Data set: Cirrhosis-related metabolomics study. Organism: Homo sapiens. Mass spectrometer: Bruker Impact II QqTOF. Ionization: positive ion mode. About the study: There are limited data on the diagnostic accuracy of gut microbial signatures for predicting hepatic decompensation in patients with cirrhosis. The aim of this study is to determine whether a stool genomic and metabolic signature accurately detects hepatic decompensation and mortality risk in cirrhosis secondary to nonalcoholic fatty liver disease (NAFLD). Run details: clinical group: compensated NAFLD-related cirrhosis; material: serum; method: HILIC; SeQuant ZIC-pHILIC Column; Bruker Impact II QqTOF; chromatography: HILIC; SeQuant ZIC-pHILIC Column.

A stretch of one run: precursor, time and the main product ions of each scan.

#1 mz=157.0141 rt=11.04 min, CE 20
98.9757:100
110.0712:43
116.9870:35

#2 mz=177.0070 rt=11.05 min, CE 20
118.0865:100

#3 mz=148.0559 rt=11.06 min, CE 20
84.0445:100
102.0556:22
130.0487:9

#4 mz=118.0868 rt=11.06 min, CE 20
118.0866:100

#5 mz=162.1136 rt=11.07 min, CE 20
162.1136:100

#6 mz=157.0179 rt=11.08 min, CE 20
98.9760:100
110.0716:50
116.9859:47

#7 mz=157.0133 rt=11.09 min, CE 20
98.9754:100
110.0713:43
116.9865:32

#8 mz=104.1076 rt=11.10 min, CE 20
104.1074:100

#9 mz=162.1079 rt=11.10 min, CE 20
162.1122:100

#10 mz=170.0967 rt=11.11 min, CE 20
124.0875:100
83.0609:20
109.0767:16
96.0692:15

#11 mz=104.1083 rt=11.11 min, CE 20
104.1068:100

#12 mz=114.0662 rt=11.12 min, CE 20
70.0645:100

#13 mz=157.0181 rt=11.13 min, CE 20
98.9759:100
116.9863:43
110.0730:33

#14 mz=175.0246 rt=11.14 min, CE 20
118.0866:100

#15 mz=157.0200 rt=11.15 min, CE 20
98.9755:100
110.0720:46
116.9869:31

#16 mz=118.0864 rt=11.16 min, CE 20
118.0863:100

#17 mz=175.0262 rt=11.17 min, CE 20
118.0857:100

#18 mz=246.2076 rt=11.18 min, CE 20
246.2061:100

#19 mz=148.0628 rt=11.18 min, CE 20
84.0447:100
102.0546:24
130.0491:24

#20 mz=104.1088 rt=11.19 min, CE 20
104.1070:100

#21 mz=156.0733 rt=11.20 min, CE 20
98.9762:100
110.0715:87
116.9863:54

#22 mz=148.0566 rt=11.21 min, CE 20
84.0443:100
102.0559:20
130.0501:16

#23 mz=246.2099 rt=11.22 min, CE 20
246.2063:100
70.0649:27
88.0755:23

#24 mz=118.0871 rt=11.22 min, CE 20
118.0865:100

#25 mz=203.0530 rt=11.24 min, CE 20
119.0195:100
85.0274:60

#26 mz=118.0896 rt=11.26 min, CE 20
118.0862:100

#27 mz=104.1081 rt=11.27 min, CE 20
104.1075:100

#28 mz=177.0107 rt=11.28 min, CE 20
118.0867:100

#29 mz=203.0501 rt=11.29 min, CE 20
119.0200:100

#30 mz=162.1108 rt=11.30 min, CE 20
162.1120:100

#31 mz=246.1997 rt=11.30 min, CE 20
88.0751:100

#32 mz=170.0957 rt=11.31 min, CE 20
124.0871:100

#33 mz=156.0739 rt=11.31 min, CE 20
110.0716:100
98.9755:40
83.0613:19
156.0762:15

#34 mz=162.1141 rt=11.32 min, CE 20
162.1117:100

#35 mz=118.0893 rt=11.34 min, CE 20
118.0863:100
72.0804:27

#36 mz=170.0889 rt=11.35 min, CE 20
124.0869:100
83.0605:25
96.0689:22
170.0925:19
109.0756:16

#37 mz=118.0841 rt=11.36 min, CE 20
118.0860:100

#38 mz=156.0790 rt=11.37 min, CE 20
110.0718:100
98.9757:36
83.0602:30
93.0447:17

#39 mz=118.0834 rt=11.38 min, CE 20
118.0865:100

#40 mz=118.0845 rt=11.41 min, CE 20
118.0864:100

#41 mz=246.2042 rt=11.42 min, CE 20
246.2052:100
88.0760:21

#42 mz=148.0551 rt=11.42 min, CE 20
84.0441:100
102.0559:36

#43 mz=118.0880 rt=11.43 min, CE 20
118.0863:100

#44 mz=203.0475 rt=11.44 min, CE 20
119.0194:100

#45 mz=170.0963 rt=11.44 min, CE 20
124.0871:100
83.0604:20
109.0765:19
170.0928:18
96.0688:18

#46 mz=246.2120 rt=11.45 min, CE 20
88.0761:100
228.1983:71

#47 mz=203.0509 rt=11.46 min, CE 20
101.0084:100

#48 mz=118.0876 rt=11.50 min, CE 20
118.0864:100

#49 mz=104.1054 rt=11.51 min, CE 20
104.1071:100

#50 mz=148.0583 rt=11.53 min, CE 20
84.0447:100
102.0548:28

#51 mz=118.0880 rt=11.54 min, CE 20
118.0866:100
